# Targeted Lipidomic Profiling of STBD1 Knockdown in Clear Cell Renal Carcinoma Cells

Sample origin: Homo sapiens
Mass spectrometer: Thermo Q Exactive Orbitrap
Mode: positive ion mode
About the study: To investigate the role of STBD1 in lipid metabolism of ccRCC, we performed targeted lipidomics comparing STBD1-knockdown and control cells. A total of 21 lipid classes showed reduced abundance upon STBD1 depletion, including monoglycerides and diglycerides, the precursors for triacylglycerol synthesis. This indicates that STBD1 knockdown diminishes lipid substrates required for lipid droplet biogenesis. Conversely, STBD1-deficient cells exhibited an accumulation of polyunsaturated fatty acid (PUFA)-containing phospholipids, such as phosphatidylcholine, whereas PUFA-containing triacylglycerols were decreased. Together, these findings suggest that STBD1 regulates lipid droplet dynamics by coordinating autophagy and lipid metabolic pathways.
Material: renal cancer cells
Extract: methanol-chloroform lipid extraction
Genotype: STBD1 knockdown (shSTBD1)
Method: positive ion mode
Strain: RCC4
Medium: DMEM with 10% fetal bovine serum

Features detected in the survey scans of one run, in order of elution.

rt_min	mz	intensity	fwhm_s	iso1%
6.57	562.4024	6.4e4	6	-
6.57	729.5289	5.7e4	11	-
6.57	1400.7643	4.9e4	6	-
6.60	812.5454	2.1e4	8	-
6.63	774.5658	2.3e4	11	60
6.66	414.4307	5.0e4	8	33
6.66	582.5468	3.3e4	8	-
6.66	717.5551	2.8e4	8	-
6.66	777.5074	2.5e4	10	-
6.68	1153.7224	3.8e5	8	65
6.68	1175.7042	2.1e5	8	64
6.68	1197.6864	1.0e5	8	66
6.68	520.5095	8.8e4	10	39
6.68	700.5731	8.7e4	8	46
6.68	682.5624	6.4e4	10	49
6.68	538.5205	2.8e4	8	-
6.68	1191.6682	2.3e4	8	-
6.68	862.6262	2.3e4	8	73
6.71	608.4659	1.0e5	11	30
6.71	634.4829	8.8e4	18	36
6.71	1135.7118	5.2e4	8	56
6.76	311.2580	5.7e4	26	20
6.76	538.5930	2.7e4	15	44
6.79	442.3543	2.4e5	8	26
6.79	803.5231	1.1e5	20	46
6.79	785.5125	4.3e4	10	58
6.79	1022.6638	3.5e4	6	46
6.79	430.3795	2.4e4	7	-
6.79	449.3607	2.2e4	11	-
6.82	600.5569	1.1e5	8	48
6.82	622.5390	4.6e4	7	39
6.82	429.3733	3.7e4	7	-
6.84	697.5260	1.6e5	10	48
6.84	614.5031	6.1e4	8	39
6.84	623.5041	4.3e4	8	41
6.84	765.5140	3.7e4	11	-
6.87	566.4186	8.0e4	11	39
6.87	1112.5951	6.4e4	8	78
6.87	834.5948	4.5e4	7	60
6.87	856.5758	3.9e4	7	-
6.87	736.4922	2.4e4	8	-
6.90	541.5672	6.0e5	8	37
6.90	387.2894	5.5e4	18	30
6.90	563.5491	3.9e4	7	-
6.90	366.3732	3.6e4	7	-
6.90	823.5474	3.1e4	13	-
6.90	867.5074	2.1e4	25	59
6.93	778.5390	1.4e5	31	63
6.93	469.3290	4.3e4	6	-
6.93	804.6109	2.9e4	15	60
6.93	431.3522	2.6e4	8	-
6.93	953.5133	2.1e4	10	-
6.96	578.5123	6.2e5	8	39
6.96	649.5198	9.0e4	10	45
6.96	926.5762	4.3e4	8	42
6.96	931.5309	4.1e4	8	-
6.96	909.5502	3.3e4	8	84
6.98	1358.8177	8.5e4	8	60
6.98	750.5646	7.9e4	8	27
6.98	549.4881	7.2e4	11	38
6.98	304.2998	4.1e4	10	-
6.98	1380.7997	3.7e4	8	90
7.01	700.4889	3.3e5	13	41
7.01	368.3524	2.5e5	8	33
7.01	640.5157	7.9e4	10	54
7.01	497.5409	4.5e4	8	-
7.01	716.4622	3.7e4	11	-
7.01	758.4472	3.4e4	8	-
7.01	449.1149	3.2e4	8	-
7.01	831.5004	2.6e4	11	-
7.01	836.4636	2.3e4	9	-
7.03	567.5827	2.0e5	8	41
7.03	429.0890	1.8e5	9	30
7.03	768.4763	9.0e4	9	41
7.03	337.2735	5.0e4	27	30
7.03	276.1957	2.9e4	34	-
7.03	809.5174	2.7e4	11	-
7.03	467.1023	2.1e4	8	-
7.06	504.4389	6.0e5	8	48
7.06	723.5413	3.8e5	10	38
7.06	464.4465	3.6e5	8	46
7.06	804.5541	1.6e5	21	52
7.06	482.4571	1.4e5	8	40
7.06	791.5286	6.2e4	10	-
7.06	882.5908	4.5e4	6	42
7.06	520.4134	3.4e4	6	-
7.06	826.5368	2.9e4	18	-
7.06	808.5151	2.5e4	8	-
7.06	346.8806	2.2e4	73	-
7.06	453.1677	2.1e4	34	-
7.09	1155.7366	7.2e4	8	65
7.09	854.5696	6.5e4	10	56
7.09	860.6098	6.1e4	8	39
7.09	1177.7189	5.3e4	6	-
7.09	540.5354	3.4e4	6	-
7.11	599.5037	2.3e5	8	39
7.11	881.5152	7.9e4	8	45
7.11	859.5335	7.4e4	8	51
7.11	876.5593	6.8e4	14	47
7.11	903.4978	6.1e4	6	-
7.14	575.5035	1.4e5	16	42
7.14	834.5280	5.4e4	14	-
7.14	857.5151	4.7e4	14	-
7.14	582.5459	2.4e4	8	-
7.17	801.5985	8.9e4	11	-
7.17	835.5332	7.4e4	11	33
7.19	338.0925	8.4e4	139	-
7.19	700.5177	8.3e4	8	59
7.19	495.5249	8.1e4	8	-
7.19	880.5851	5.5e4	10	-
7.19	923.4965	4.2e4	9	-
7.19	440.2167	4.1e4	45	-
7.19	422.3030	3.6e4	50	-
7.19	659.5126	3.1e4	14	-
7.19	987.4700	2.8e4	8	-
7.22	885.5489	4.1e5	9	50
7.22	902.5751	3.7e5	9	58
7.22	907.5306	3.7e5	9	65
7.22	726.5041	3.0e5	14	41
7.22	929.5130	2.9e5	9	50
7.22	874.5572	1.5e5	9	51
7.22	512.4727	1.1e5	9	-
7.22	512.4526	9.5e4	8	-
7.22	438.5040	9.3e4	8	-
7.22	794.4923	8.2e4	14	-
7.22	556.5109	7.4e4	8	-
7.22	997.4990	5.7e4	9	46
7.22	792.5546	5.2e4	14	40
7.22	430.9141	4.4e4	145	-
7.22	267.2313	4.2e4	9	-
7.22	776.5795	4.0e4	17	-
7.22	550.4603	3.9e4	6	-
7.22	252.2036	3.8e4	103	-
7.22	879.4970	3.8e4	14	-
7.22	272.9695	3.5e4	24	-
7.22	990.1879	3.5e4	13	-
7.22	415.2225	3.3e4	13	-
7.22	705.4931	3.3e4	9	-
7.22	228.2320	3.2e4	25	-
7.22	291.1936	3.2e4	9	-
7.22	283.2626	3.1e4	11	-
7.22	251.1638	3.1e4	19	-
7.22	341.2685	2.4e4	19	-
7.22	300.2533	2.4e4	29	-
7.22	784.4621	2.3e4	14	-
7.22	254.2476	2.1e4	24	-
7.25	754.5367	3.1e5	11	45
7.25	738.5656	9.8e4	8	-
7.25	407.3327	9.2e4	51	-
7.25	454.2324	5.6e4	90	-
7.25	665.5110	5.5e4	9	-
7.25	789.8031	5.5e4	55	-
7.25	734.4967	5.4e4	11	-
7.25	802.5982	5.2e4	21	70
7.25	776.5195	4.8e4	11	-
7.25	377.3258	4.1e4	13	-
7.25	475.2975	3.6e4	6	-
7.25	363.2888	3.6e4	11	-
7.25	250.9876	3.5e4	102	-
7.25	295.9563	3.4e4	13	-
7.25	241.2160	2.9e4	105	-
7.25	473.2647	2.6e4	27	-
7.25	262.2527	2.6e4	18	-
7.25	234.2213	2.6e4	21	-
7.25	824.5811	2.4e4	29	-
7.25	255.1589	2.1e4	30	-
7.27	694.5226	5.9e5	8	43
7.27	698.4989	4.0e5	8	54
7.27	681.4720	2.4e5	8	40
7.27	672.5413	1.8e5	8	45
7.27	768.5783	1.6e5	8	-
7.27	651.5350	1.6e5	8	46
7.27	352.1083	1.6e5	143	-
7.27	547.4000	1.5e5	8	-
7.27	511.5038	1.4e5	9	-
7.27	654.5296	1.1e5	6	-
7.27	796.5635	1.0e5	6	-
7.27	719.4283	1.0e5	6	-
7.27	726.5312	8.8e4	8	66
7.27	255.1952	5.3e4	42	-
7.27	325.2732	5.1e4	13	-
7.27	852.5569	4.4e4	16	-
7.27	528.4987	4.3e4	14	-
7.27	233.1898	3.3e4	17	-
7.27	272.9441	3.2e4	25	-
7.27	389.4925	3.1e4	11	-
7.27	237.2210	3.0e4	27	-
7.27	722.5064	3.0e4	16	-
7.27	492.8843	2.9e4	48	-
7.27	798.5656	2.8e4	11	-
7.27	527.4351	2.6e4	74	-
7.27	239.2003	2.5e4	30	-
7.27	213.1120	2.4e4	77	-
7.30	782.5927	1.8e5	6	39
7.30	703.4541	1.6e5	6	65
7.30	739.5250	1.2e5	6	-
7.30	911.5639	5.6e4	8	-
7.30	529.3884	5.0e4	6	-
7.30	933.5457	4.6e4	11	88
7.30	740.5466	4.4e4	6	-
7.30	492.4774	2.9e4	6	-
7.30	862.4809	2.5e4	14	-
7.30	208.1331	2.5e4	39	-
7.30	218.9196	2.4e4	42	-
7.33	677.5593	3.4e5	10	39
7.33	699.5408	6.2e4	10	44
7.33	762.5076	5.1e4	10	36
7.33	767.5308	2.2e4	7	-
7.33	453.1675	2.2e4	31	-
7.35	858.4828	3.2e5	8	56
7.35	928.5588	1.2e5	7	77
7.35	942.5762	1.1e5	8	73
7.35	899.5089	8.5e4	8	58
7.35	573.3097	8.0e4	8	-
7.35	1159.6865	6.6e4	7	-
7.35	707.3826	6.5e4	8	52
7.35	863.4385	5.5e4	8	71
7.35	1143.7109	5.1e4	7	-
7.35	886.5099	4.6e4	8	-
7.35	885.4960	4.5e4	7	-
7.35	914.5446	3.8e4	7	88
7.35	1138.7559	3.6e4	7	-
7.35	967.6729	3.2e4	10	-
7.38	613.6247	7.7e4	8	44
7.38	602.5230	5.2e4	11	-
7.38	883.5306	4.0e4	11	60
7.38	768.5527	3.1e4	20	-
7.41	538.5198	6.6e4	10	45
7.41	662.4757	3.5e4	10	-
7.41	905.5133	2.5e4	10	-
7.41	742.5384	2.1e4	21	-
7.43	945.6599	2.8e4	12	117
7.46	738.6476	2.6e4	10	48
7.49	689.5597	6.4e5	10	41
7.49	720.5389	3.5e5	7	43
7.49	698.5571	1.3e5	7	42
7.49	680.5465	7.3e4	7	45
7.49	482.5300	3.6e4	8	-
7.49	769.5017	2.1e4	13	-
7.52	625.5197	2.3e5	8	42
7.52	496.5092	1.8e5	8	33
7.52	711.5417	1.5e5	10	42
7.52	907.5315	8.3e4	8	47
7.52	885.5494	7.9e4	6	45
7.52	902.5766	7.4e4	6	54
7.52	856.5857	6.4e4	18	-
7.52	385.2736	6.0e4	19	-
7.52	929.5141	5.5e4	6	-
7.52	760.5139	4.6e4	18	-
7.52	809.6855	3.4e4	8	-
7.52	923.6483	3.2e4	13	116
7.52	840.5769	3.2e4	10	55
7.52	368.3889	2.9e4	6	-
7.52	836.5438	2.7e4	11	45
7.52	823.5475	2.6e4	19	-
7.52	867.5129	2.5e4	21	-
7.52	768.4672	2.3e4	10	-
7.54	852.5594	2.9e5	8	42
7.54	830.5765	2.2e5	8	52
7.54	874.5417	1.8e5	8	40
7.54	847.6042	1.3e5	8	67
7.54	569.5416	5.5e4	8	-
7.54	681.3641	5.3e4	11	43
7.54	850.2519	4.4e4	6	73
7.54	942.5287	4.3e4	6	58
7.54	408.3690	3.7e4	10	-
7.54	878.5743	3.0e4	21	58
7.54	868.5232	2.8e4	6	-
7.54	1010.5150	2.5e4	6	-
7.57	601.5196	1.2e5	23	-
7.57	698.3909	2.9e4	10	58
7.57	563.5040	2.7e4	18	43
7.57	342.3085	2.6e4	24	-
7.60	628.5881	1.1e5	10	41
7.60	857.5891	3.9e4	16	-
7.60	688.4917	3.5e4	16	-
7.60	861.5490	3.0e4	23	58
7.60	782.4902	2.9e4	19	63
7.60	650.5698	2.9e4	7	-
7.63	1340.9003	5.7e4	10	176
7.63	901.6336	3.7e4	11	-
7.63	894.6018	2.2e4	7	-
7.65	692.5227	4.8e5	13	38
7.65	783.5643	6.1e4	6	-
7.65	485.5059	5.8e4	6	-
7.65	704.5773	3.1e4	18	-
7.68	802.5358	4.3e5	13	57
7.68	313.2735	3.8e5	16	24
7.68	627.5348	3.0e5	9	52
7.68	904.5902	1.2e5	9	54
7.68	887.5645	1.1e5	9	61
7.68	771.5147	1.0e5	16	53
7.68	909.5464	1.0e5	10	59
7.68	749.5331	1.0e5	19	41
7.68	525.4984	9.8e4	8	-
7.68	1215.7691	9.3e4	8	93
7.68	793.4968	8.4e4	13	-
7.68	589.5193	7.9e4	9	40
7.68	818.5680	6.2e4	13	47
7.68	882.6002	5.7e4	14	58
7.68	818.5100	5.1e4	11	-
7.68	724.6311	4.0e4	11	-
7.68	860.4938	2.9e4	11	-
7.68	478.4620	2.4e4	6	-
7.68	662.5122	2.4e4	19	-
7.70	870.5234	1.2e5	10	55
7.70	931.5280	8.4e4	8	-
7.70	613.5195	7.5e4	8	-
7.70	1210.8120	5.9e4	6	54
7.70	540.4469	5.0e4	21	-
7.70	879.6206	4.5e4	13	96
7.70	736.5854	4.5e4	10	-
7.70	805.5413	3.2e4	9	-
7.70	367.3208	2.7e4	22	-
7.70	239.1639	2.5e4	18	-
7.70	386.2769	2.5e4	14	-
7.70	938.5104	2.5e4	10	-
7.70	536.1656	2.5e4	34	-
7.70	236.1641	2.2e4	18	-
7.73	740.5465	4.4e5	6	61
7.73	703.4542	3.0e5	8	47
7.73	712.5144	2.9e5	8	63
7.73	719.4280	2.0e5	8	48
7.73	696.5384	1.6e5	8	39
7.73	547.3994	1.5e5	8	-
7.73	810.5288	1.2e5	11	54
7.73	639.5346	7.5e4	6	40
7.73	674.5560	5.8e4	6	-
7.73	663.4541	5.2e4	81	-
7.73	1385.8322	5.0e4	6	-
7.73	1087.6848	4.9e4	9	56
7.73	902.1358	4.6e4	18	-
7.73	764.5231	3.8e4	6	-
7.73	719.5715	3.6e4	14	-
7.73	271.1900	3.1e4	14	-
7.73	1065.7047	3.1e4	6	-
7.73	258.2790	3.1e4	9	-
7.73	759.5639	2.9e4	14	-
7.73	307.1899	2.7e4	24	-
7.73	824.5836	2.3e4	13	-
7.73	610.1845	2.3e4	27	-
7.73	201.1485	2.3e4	59	-
7.76	777.5370	1.5e5	9	-
7.76	396.4199	1.1e5	8	31
7.76	821.5054	3.9e4	9	-
7.76	832.5152	3.3e4	14	-
7.76	432.2382	2.5e4	22	-
7.76	242.1204	2.3e4	11	-
7.78	584.5613	6.2e5	8	41
7.78	664.5276	2.1e5	18	41
7.78	819.5121	1.4e5	11	-
7.78	792.5755	1.4e5	14	-
7.78	1231.7595	9.4e4	13	81
7.78	1247.7372	7.2e4	9	83
7.78	606.5431	7.0e4	8	-
7.78	1226.8063	6.7e4	6	112
7.78	896.5379	6.7e4	14	-
7.78	887.5021	5.7e4	10	73
7.78	217.1948	2.9e4	11	-
7.78	328.2562	2.7e4	27	-
7.78	611.5409	2.4e4	8	-
7.81	797.5303	1.8e5	24	57
7.81	858.1087	5.2e4	11	-
7.81	252.2319	2.4e4	26	-
7.84	520.5091	1.7e5	8	36
7.84	1006.6677	1.4e5	6	49
7.84	554.5870	7.5e4	8	-
7.84	846.5236	6.8e4	16	69
7.84	794.5053	5.9e4	21	45
7.84	808.5111	4.8e4	19	-
7.84	686.5093	4.7e4	16	-
7.84	862.6240	3.7e4	6	-
7.84	1115.6501	2.6e4	6	-
7.84	541.5384	2.5e4	18	-
7.86	778.5359	4.4e5	16	51
7.86	496.4209	4.8e4	35	-
7.86	1062.6331	4.6e4	5	-
7.86	473.2647	3.8e4	15	-
7.86	790.8062	3.1e4	31	-
7.86	395.4051	2.8e4	13	-
7.86	746.5116	2.6e4	16	-
7.86	262.1798	2.3e4	16	-
7.86	442.4004	2.2e4	11	-
7.86	304.2997	2.2e4	13	-
7.86	443.4206	2.2e4	13	-
7.89	715.5820	5.4e5	6	45
7.89	346.3329	1.4e5	8	24
7.89	768.5489	7.8e4	10	55
7.89	786.6012	6.6e4	10	-
7.89	675.5903	6.6e4	6	-
7.89	722.5542	5.4e4	10	-
7.89	773.6026	5.1e4	7	-
7.89	871.5004	3.6e4	8	-
7.89	439.3820	3.4e4	26	-
7.89	281.2107	3.2e4	26	-
7.89	228.1047	3.1e4	16	-
7.89	610.5399	2.8e4	8	-
7.89	688.5249	2.7e4	23	-
7.89	352.3207	2.7e4	19	-
7.89	330.3364	2.6e4	26	-
